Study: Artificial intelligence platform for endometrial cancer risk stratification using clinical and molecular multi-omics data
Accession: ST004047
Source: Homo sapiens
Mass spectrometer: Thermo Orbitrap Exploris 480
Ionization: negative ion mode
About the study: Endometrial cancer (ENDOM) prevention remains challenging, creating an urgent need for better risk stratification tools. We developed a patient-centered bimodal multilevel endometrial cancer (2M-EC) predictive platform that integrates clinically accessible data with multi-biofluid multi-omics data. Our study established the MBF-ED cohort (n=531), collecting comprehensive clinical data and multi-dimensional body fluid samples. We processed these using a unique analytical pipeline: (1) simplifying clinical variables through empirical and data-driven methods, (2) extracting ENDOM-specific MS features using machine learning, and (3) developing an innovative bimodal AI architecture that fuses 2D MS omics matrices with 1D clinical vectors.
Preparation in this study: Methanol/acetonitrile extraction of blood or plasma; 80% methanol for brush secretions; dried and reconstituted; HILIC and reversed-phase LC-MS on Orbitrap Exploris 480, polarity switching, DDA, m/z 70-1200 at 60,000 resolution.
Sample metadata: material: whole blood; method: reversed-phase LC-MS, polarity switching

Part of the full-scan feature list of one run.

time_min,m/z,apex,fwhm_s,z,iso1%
1.92,116.929,1.7e6,39,-,-
1.93,202.026,2.9e6,91,1,20
1.93,181.010,7.7e5,173,-,-
1.98,301.026,1.0e6,36,-,-
1.99,192.959,2.0e6,95,-,-
1.99,360.016,5.7e5,66,-,-
2.00,112.986,1.3e6,4,-,-
2.02,94.005,8.2e5,4,-,-
2.05,237.993,6.4e5,85,-,-
2.05,318.995,6.2e5,87,-,-
2.06,103.040,1.5e6,7,-,-
2.08,96.970,4.4e6,8,-,-
2.09,112.052,1.7e6,5,1,5
2.13,359.015,2.5e6,76,-,-
2.13,116.929,1.8e6,7,-,-
2.14,78.959,2.4e6,5,-,-
2.17,165.042,1.0e6,9,-,-
2.19,219.077,6.1e5,11,-,-
2.20,176.039,7.7e5,17,-,-
2.21,443.996,6.6e5,64,-,-
2.23,236.992,2.9e6,92,-,-
2.23,78.959,2.4e6,45,-,-
2.24,116.972,7.6e5,9,-,-
2.24,441.018,5.9e5,74,-,-
2.25,96.970,3.9e6,9,-,-
2.26,117.056,4.6e6,8,1,6
2.28,112.052,1.4e6,5,-,-
2.29,144.067,1.5e6,24,1,7
2.29,238.989,6.1e5,87,-,-
2.30,255.045,1.4e6,9,1,17
2.31,348.001,6.9e5,93,-,-
2.32,103.040,1.4e6,9,-,-
2.33,116.072,8.6e5,25,-,-
2.34,96.960,6.4e6,4,-,-
2.35,112.986,1.1e6,37,-,-
2.40,116.929,1.9e6,9,-,-
2.46,117.056,5.4e6,4,-,-
2.47,112.052,1.1e6,11,-,-
2.47,174.992,1.0e6,93,-,-
2.47,179.014,7.9e5,116,-,-
2.51,374.992,2.0e6,84,-,-
2.54,116.929,2.0e6,7,-,-
2.55,275.045,5.5e5,13,-,-
2.57,103.040,1.3e6,17,-,-
2.57,199.059,6.5e5,14,-,-
2.63,116.972,8.2e5,13,-,-
2.65,299.006,2.7e6,94,-,-
2.66,96.970,3.4e6,3,-,-
2.66,112.052,1.1e6,19,-,-
2.66,92.928,5.6e5,45,-,-
2.67,218.006,2.1e6,103,1,24
2.71,116.072,7.0e5,19,-,-
2.74,96.970,3.2e6,13,-,-
2.75,857.847,5.6e5,17,1,25
2.78,855.849,1.6e6,19,-,-
2.78,343.985,1.6e6,6,-,-
2.78,879.894,1.5e6,19,1,30
2.85,103.040,1.3e6,7,-,-
2.89,112.986,7.3e5,11,-,-
2.91,463.012,5.6e5,72,-,-
2.92,283.957,8.0e5,7,-,-
2.92,220.996,7.5e5,96,-,-
2.94,103.040,1.1e6,7,-,-
2.95,78.959,1.8e6,25,-,-
2.96,112.052,8.1e5,89,-,-
2.96,116.972,7.6e5,7,-,-
2.96,91.030,6.3e5,6,-,-
2.98,96.960,4.0e6,5,-,-
2.99,218.103,6.3e5,15,1,11
3.02,129.056,5.5e5,9,-,-
3.04,96.960,3.6e6,10,-,-
3.09,96.970,2.9e6,18,-,-
3.12,381.009,1.1e6,90,1,16
3.14,204.981,3.6e6,6,1,7
3.14,461.965,2.0e6,80,-,-
3.14,90.010,9.2e5,6,-,-
3.14,465.990,6.8e5,96,1,21
3.14,268.942,6.5e5,47,-,-
3.16,116.072,6.8e5,3,-,-
3.19,103.040,1.5e6,11,-,-
3.20,543.969,8.1e5,54,-,-
3.22,96.970,2.7e6,4,-,-
3.22,343.985,1.5e6,5,-,-
3.28,116.050,6.5e5,3,-,-
3.33,443.075,1.3e6,17,-,-
3.33,203.094,9.6e5,4,-,-
3.33,284.089,5.8e5,5,-,-
3.34,116.051,3.6e6,4,1,7
3.34,96.960,2.4e6,5,-,-
3.35,96.970,2.4e6,14,-,-
3.40,307.068,2.1e6,18,-,-
3.42,367.089,9.7e5,17,-,-
3.43,427.097,6.2e5,15,1,30
3.44,301.050,2.8e6,15,1,33
3.44,315.096,1.5e6,10,-,-
3.45,261.041,5.0e6,7,1,12
3.45,505.140,2.5e6,5,1,28
3.45,451.136,2.5e6,5,1,32
3.45,103.040,1.7e6,15,-,-
3.45,78.959,1.7e6,11,-,-
3.45,288.060,1.5e6,4,-,-
3.45,489.163,1.5e6,5,-,-
3.45,570.066,1.4e6,13,1,38
3.45,323.041,1.2e6,13,1,14
3.45,490.165,9.1e5,5,-,-
3.45,587.143,9.1e5,5,1,29
3.45,445.127,9.0e5,5,-,-
3.45,487.113,7.4e5,5,1,34
3.45,241.039,6.5e5,14,-,-
3.46,361.072,4.4e6,14,1,20
3.46,345.094,3.1e6,14,1,30
3.46,655.226,3.1e6,3,1,40
3.46,204.080,2.6e6,5,-,-
3.46,407.172,2.6e6,4,1,24
3.46,142.066,2.5e6,5,1,9
3.46,649.209,2.4e6,3,1,37
3.46,159.093,2.3e6,5,1,14
3.46,633.231,1.5e6,3,1,62
3.46,511.158,1.4e6,6,1,31
3.46,186.056,1.4e6,5,1,16
3.46,431.114,1.0e6,5,1,26
3.46,881.297,9.3e5,3,-,-
3.46,377.044,9.1e5,13,-,-
3.46,190.055,8.9e5,11,-,-
3.46,875.280,8.8e5,3,1,52
3.46,445.120,7.0e5,5,1,46
3.46,731.212,6.2e5,4,1,46
3.46,521.113,5.5e5,5,-,-
3.47,208.061,3.5e6,8,1,9
3.47,581.199,1.3e6,4,-,-
3.47,575.182,8.2e5,4,1,39
3.47,344.017,6.7e5,44,-,-
3.47,317.023,6.6e5,12,-,-
3.47,194.046,6.2e5,9,-,-
3.47,415.136,5.8e5,5,1,31
3.47,129.049,5.7e5,3,-,-
3.48,116.051,5.3e6,5,1,15
3.49,241.069,1.7e6,19,-,-
3.49,282.104,1.2e6,5,-,-
3.49,129.050,6.6e5,7,-,-
3.49,437.131,5.6e5,5,-,-
3.50,96.960,2.7e6,15,-,-
3.52,196.025,6.4e5,4,-,-
3.54,101.061,1.1e6,7,-,-
3.54,310.115,5.6e5,3,-,-
3.55,382.100,1.4e6,5,1,17
3.55,103.040,1.4e6,5,-,-
3.55,73.029,1.3e6,15,-,-
3.56,218.997,5.8e5,9,-,-
3.57,181.051,6.1e6,5,1,12
3.58,156.103,7.1e5,5,-,-
3.59,101.061,1.8e6,3,-,-
3.59,129.049,7.4e5,5,-,-
3.59,145.051,6.3e5,5,-,-
3.59,195.114,6.1e5,5,-,-
3.60,189.011,6.2e5,17,-,-
3.61,259.130,1.0e6,9,1,15
3.63,103.040,1.5e6,7,-,-
3.64,96.970,2.3e6,8,-,-
3.64,78.959,1.5e6,15,-,-
3.64,73.029,1.4e6,9,-,-
3.66,331.060,3.5e6,5,1,12
3.66,461.123,7.3e5,4,1,25
3.67,486.304,1.1e6,4,1,22
3.68,287.045,5.0e6,16,1,14
3.68,214.033,4.0e6,19,-,-
3.68,271.067,1.7e6,11,1,18
3.68,369.048,1.2e6,11,-,-
3.68,755.384,1.2e6,5,1,36
3.68,85.066,1.0e6,11,-,-
3.69,101.061,2.7e6,9,1,7
3.69,96.960,2.4e6,8,-,-
3.69,187.014,2.0e6,17,-,-
3.69,109.029,1.3e6,5,-,-
3.69,357.087,1.2e6,5,1,18
3.69,116.072,8.5e5,45,-,-
3.69,496.040,8.0e5,11,-,-
3.69,303.017,6.5e5,11,-,-
3.69,195.052,6.0e5,4,-,-
3.71,213.077,9.5e5,4,-,-
3.72,293.114,1.1e6,7,-,-
3.75,103.040,1.4e6,6,-,-
3.76,243.171,2.0e6,5,1,12
3.77,96.970,2.3e6,4,-,-
3.78,179.057,3.9e6,4,1,8
3.78,142.066,1.7e6,4,-,-
3.78,186.056,1.5e6,4,-,-
3.78,73.029,1.3e6,11,-,-
3.79,121.030,1.1e6,15,-,-
3.80,335.075,6.5e6,6,1,16
3.80,130.059,4.6e6,3,-,-
3.80,96.970,2.5e6,18,-,-
3.80,295.043,1.3e6,8,-,-
3.80,320.062,7.5e5,53,-,-
3.81,99.009,4.4e6,6,1,5
3.81,265.033,1.7e6,6,1,13
3.81,341.019,1.1e6,5,1,15
3.81,240.989,8.9e5,7,1,13
3.81,129.062,5.9e5,7,-,-
3.85,96.960,2.1e6,13,-,-
